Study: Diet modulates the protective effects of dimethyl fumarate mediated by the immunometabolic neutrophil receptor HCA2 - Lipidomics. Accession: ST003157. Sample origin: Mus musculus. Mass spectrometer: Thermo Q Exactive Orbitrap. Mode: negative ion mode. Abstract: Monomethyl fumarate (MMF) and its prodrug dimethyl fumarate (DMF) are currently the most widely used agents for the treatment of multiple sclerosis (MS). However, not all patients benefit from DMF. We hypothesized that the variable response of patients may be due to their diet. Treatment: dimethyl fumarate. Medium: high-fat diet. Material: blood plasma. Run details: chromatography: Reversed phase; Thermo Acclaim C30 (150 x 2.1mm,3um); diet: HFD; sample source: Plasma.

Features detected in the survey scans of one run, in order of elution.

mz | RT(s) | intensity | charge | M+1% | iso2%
1682.237 | 749 | 2.6e5 | 1 | 105 | 64
835.526 | 749 | 2.5e5 | - | - | -
896.641 | 749 | 2.2e5 | - | - | -
1583.374 | 749 | 1.9e5 | 2 | 108 | -
2387.499 | 749 | 1.9e5 | - | - | -
2348.478 | 749 | 1.8e5 | 1 | 123 | 83
1750.228 | 749 | 1.8e5 | 1 | 98 | 61
1656.148 | 749 | 1.7e5 | 1 | 108 | 69
1482.090 | 749 | 1.7e5 | - | - | -
1182.262 | 749 | 1.7e5 | - | - | -
378.154 | 749 | 1.6e5 | - | - | -
808.507 | 749 | 1.6e5 | 1 | 62 | -
1562.897 | 749 | 1.6e5 | 1 | 77 | -
2417.463 | 749 | 1.4e5 | 1 | 50 | -
1818.210 | 749 | 1.2e5 | 1 | 99 | -
1915.183 | 749 | 1.2e5 | 1 | 97 | -
872.597 | 749 | 1.2e5 | - | - | -
1686.135 | 749 | 1.1e5 | 1 | 128 | -
870.549 | 749 | 1.1e5 | - | - | -
1886.198 | 749 | 1.1e5 | 1 | 105 | -
1720.252 | 749 | 1.0e5 | 1 | 116 | -
1754.122 | 749 | 9.8e4 | 1 | 83 | -
964.629 | 749 | 9.8e4 | - | - | -
1678.238 | 749 | 9.7e4 | 1 | 157 | -
315.042 | 749 | 9.6e4 | - | - | -
1955.188 | 749 | 8.2e4 | 1 | 75 | -
1788.234 | 749 | 7.5e4 | - | - | -
1793.130 | 749 | 7.1e4 | - | - | -
854.631 | 749 | 7.0e4 | - | - | -
873.672 | 749 | 6.6e4 | - | - | -
1018.601 | 753 | 8.2e5 | 1 | 61 | 21
780.557 | 753 | 5.1e5 | 1 | 53 | -
1086.589 | 753 | 4.7e5 | 1 | 56 | 19
1464.897 | 753 | 4.7e5 | 1 | 75 | -
1684.855 | 753 | 2.1e5 | 1 | 90 | 53
1090.484 | 753 | 1.5e5 | 1 | 60 | -
940.585 | 753 | 9.6e4 | - | - | -
1076.564 | 753 | 6.1e4 | - | - | -
997.573 | 753 | 5.6e4 | - | - | -
1186.560 | 753 | 5.1e4 | - | - | -
